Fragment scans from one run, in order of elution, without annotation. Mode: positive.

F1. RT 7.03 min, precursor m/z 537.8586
87.042,146 89.056,172
102.062,118 121.060,414
133.082,999 163.074,166
165.089,118 177.109,507
209.116,188 221.139,167
247.205,337 283.179,114
289.247,135 291.228,493
292.230,266 362.125,142
363.128,202 364.118,367

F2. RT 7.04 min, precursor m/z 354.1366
105.029,999 106.031,69
163.072,450 164.076,131
182.034,41 199.042,151
200.046,24 201.039,28
221.064,28 239.072,79
267.052,21 285.059,34
303.068,137 304.069,28
325.095,56 343.101,132
344.103,64 345.107,32

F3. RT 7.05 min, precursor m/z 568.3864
89.055,179 131.068,89
133.082,529 149.056,999
150.059,92 163.071,104
165.090,129 177.112,180
193.082,415 209.112,141
211.131,72 221.135,122
247.203,358 273.219,73
291.228,378 292.229,80
335.255,73 407.203,106

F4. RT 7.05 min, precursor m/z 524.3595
105.029,322 121.062,35
133.081,99 163.072,661
164.076,63 165.087,32
177.110,63 247.202,76
291.229,62 293.116,103
294.121,38 354.137,712
355.137,257 383.132,90
487.158,999 488.161,451
489.159,251 490.161,56

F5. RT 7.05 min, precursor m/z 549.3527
89.055,92 105.028,240
121.061,103 133.083,281
149.055,999 150.059,122
163.071,730 164.074,197
177.110,155 184.068,96
193.081,335 247.202,239
291.227,184 293.102,83
351.141,348 352.150,93
431.165,84 451.231,87

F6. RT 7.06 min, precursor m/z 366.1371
92.053,62 93.065,45
105.029,636 106.029,45
133.097,40 139.112,52
161.057,39 163.075,126
164.071,43 201.161,38
216.022,71 219.008,49
223.107,43 243.097,216
244.109,58 279.208,38
297.020,38 366.138,999

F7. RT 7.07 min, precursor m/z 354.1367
105.029,999 106.031,90
163.072,498 164.074,21
181.032,29 199.042,138
200.043,25 201.039,50
239.068,24 261.093,25
263.091,35 267.047,22
281.098,69 303.068,77
305.069,29 325.092,27
341.082,23 343.100,53

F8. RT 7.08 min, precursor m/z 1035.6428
131.067,32 177.110,36
292.233,30 317.241,61
365.142,52 691.312,335
692.312,259 693.307,113
694.328,92 705.340,35
709.325,54 710.328,48
721.322,38 739.317,55
1031.686,163 1032.697,83
1033.699,45 1035.645,999

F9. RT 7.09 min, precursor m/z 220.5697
105.029,749 105.062,41
106.035,127 149.005,44
160.986,238 165.993,47
179.000,176 179.036,47
184.002,126 185.981,41
197.009,279 198.011,52
199.044,48 202.008,72
215.019,999 216.022,102
217.023,46 219.004,51

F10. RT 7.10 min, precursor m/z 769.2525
133.081,28 163.075,31
177.109,84 184.069,32
305.241,28 323.078,45
365.134,144 366.135,47
399.110,118 400.117,38
417.127,30 427.103,999
428.111,247 429.112,62
445.115,419 446.115,91
765.499,25 767.515,39

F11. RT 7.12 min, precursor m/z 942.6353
89.056,139 133.082,360
147.074,61 175.093,139
177.109,199 219.118,104
247.208,63 273.214,86
279.156,57 291.228,140
327.204,65 335.257,165
341.298,74 675.772,64
739.328,57 925.608,172
926.606,154 942.636,999

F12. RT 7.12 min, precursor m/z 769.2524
133.081,45 163.073,40
247.203,30 291.228,35
323.079,55 365.134,214
366.134,29 381.089,33
399.108,95 427.106,999
428.109,249 429.110,41
445.114,449 446.121,107
447.117,30 766.501,37
766.534,44 767.507,64

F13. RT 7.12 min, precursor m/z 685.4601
89.054,295 121.063,131
131.069,195 133.083,615
163.074,450 177.108,533
221.130,210 265.165,187
305.246,419 327.199,209
341.263,260 346.332,999
347.335,165 365.133,566
383.134,155 503.289,137
671.491,147 683.426,472

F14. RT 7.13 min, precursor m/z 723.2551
163.069,21 184.071,27
365.135,60 381.108,999
382.110,206 383.108,130
721.467,30

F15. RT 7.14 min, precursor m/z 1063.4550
121.060,30 365.137,55
719.297,25 721.307,999
722.309,402 723.306,138
724.309,29 725.309,31
726.298,23 739.315,395
739.389,29 740.324,158
741.327,74 742.352,27
743.325,25 1059.721,46
1060.702,56 1061.698,22

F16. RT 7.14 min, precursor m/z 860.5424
133.083,34 134.077,29
147.086,22 151.109,23
163.076,35 177.109,41
243.147,22 255.268,44
279.148,22 292.234,23
365.139,51 391.160,24
483.312,31 515.313,44
516.328,25 517.020,25
858.491,27 860.545,999

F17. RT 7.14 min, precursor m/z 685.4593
133.081,804 144.075,190
163.072,473 175.095,168
177.111,572 188.101,242
261.218,228 262.221,167
296.194,221 305.248,334
341.192,207 341.264,608
343.214,222 344.310,210
346.332,999 365.132,523
683.433,714 685.467,257

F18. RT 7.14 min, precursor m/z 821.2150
137.091,69 163.074,144
341.308,66 365.135,212
366.137,43 368.192,62
375.039,88 479.071,287
479.330,50 480.067,154
481.058,48 481.295,55
497.078,999 497.139,51
498.081,200 499.076,96
817.527,164 818.523,54

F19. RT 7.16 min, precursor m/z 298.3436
67.050,73 81.063,117
91.051,93 95.080,82
105.026,93 139.060,76
145.010,62 149.092,59
158.184,342 159.191,72
165.163,58 184.213,85
186.219,471 187.217,155
215.020,122 215.074,65
217.015,108 298.344,999

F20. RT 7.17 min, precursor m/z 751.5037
89.053,210 133.081,595
134.085,201 163.073,999
175.092,261 177.106,763
232.124,191 247.197,203
291.233,309 305.245,275
365.135,897 411.125,909
412.124,261 413.123,388
747.551,276 748.557,270
749.428,224 749.497,742

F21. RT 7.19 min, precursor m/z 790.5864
89.053,155 131.066,200
133.082,999 177.107,787
184.067,494 221.134,417
271.262,210 291.230,173
315.287,209 365.136,321
445.230,517 446.234,437
447.257,165 773.560,582
774.585,242 787.448,319
788.459,462 790.593,919

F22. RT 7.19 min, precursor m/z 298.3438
91.047,49 93.060,64
97.060,74 109.088,52
117.065,55 158.186,292
159.188,41 163.069,42
173.132,49 184.206,44
186.221,276 187.223,107
208.939,46 216.062,40
231.106,51 252.076,57
281.138,40 298.343,999

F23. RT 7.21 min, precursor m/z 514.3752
89.054,269 111.112,140
133.082,999 134.085,189
163.071,441 175.093,222
177.110,675 183.207,144
221.136,528 239.147,135
243.151,149 301.108,255
327.202,137 333.190,169
362.127,716 495.386,174
503.133,293 504.140,135

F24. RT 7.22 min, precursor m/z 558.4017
89.055,318 133.081,999
149.055,313 151.144,241
163.073,420 177.109,432
193.082,224 293.253,161
305.247,148 307.260,199
321.277,148 371.221,145
391.348,131 419.386,165
433.400,157 435.344,144
449.361,182 543.473,300

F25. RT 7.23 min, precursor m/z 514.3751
89.055,380 117.086,152
133.082,999 155.097,143
163.073,108 173.074,114
177.109,673 183.206,112
221.135,348 239.150,145
265.159,127 271.262,93
283.168,121 309.186,147
327.211,123 365.134,101
503.129,137 511.243,94

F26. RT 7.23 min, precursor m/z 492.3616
87.039,126 89.055,268
115.070,104 117.086,81
133.082,719 168.110,69
177.108,999 221.134,217
222.139,65 241.214,109
283.167,117 289.161,116
309.192,67 333.187,108
341.684,110 384.236,104
413.298,70 455.334,67

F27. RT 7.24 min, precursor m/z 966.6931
89.055,113 117.088,75
133.082,476 177.106,352
178.111,59 179.123,67
183.211,116 221.136,108
233.173,61 265.169,79
271.259,98 315.290,75
353.216,86 489.263,120
636.772,69 949.662,108
950.667,115 966.688,999

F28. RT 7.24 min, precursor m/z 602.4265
89.050,29 133.082,159
177.110,148 221.138,36
261.107,192 262.108,22
271.263,26 283.172,26
315.291,23 365.133,999
366.135,219 367.135,41
367.337,31 385.343,24
583.439,28 593.930,23
596.386,21

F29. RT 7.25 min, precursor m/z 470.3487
89.055,243 111.110,110
117.085,96 124.082,89
131.066,113 133.082,999
151.095,91 177.106,561
188.099,88 219.118,107
221.137,370 239.145,120
261.106,111 261.131,95
283.172,209 362.220,167
451.355,270 459.273,108

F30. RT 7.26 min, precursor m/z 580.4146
89.055,562 133.081,896
135.078,123 161.115,113
166.088,194 175.093,274
177.108,999 183.209,163
199.122,110 221.134,359
241.212,121 265.164,116
283.173,247 301.138,303
365.137,195 366.136,144
367.138,163 577.363,113

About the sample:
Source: Homo sapiens
MS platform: maXis
Study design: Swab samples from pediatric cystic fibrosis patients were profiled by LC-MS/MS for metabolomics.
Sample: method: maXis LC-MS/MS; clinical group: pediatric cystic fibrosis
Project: Pediatric CF samples
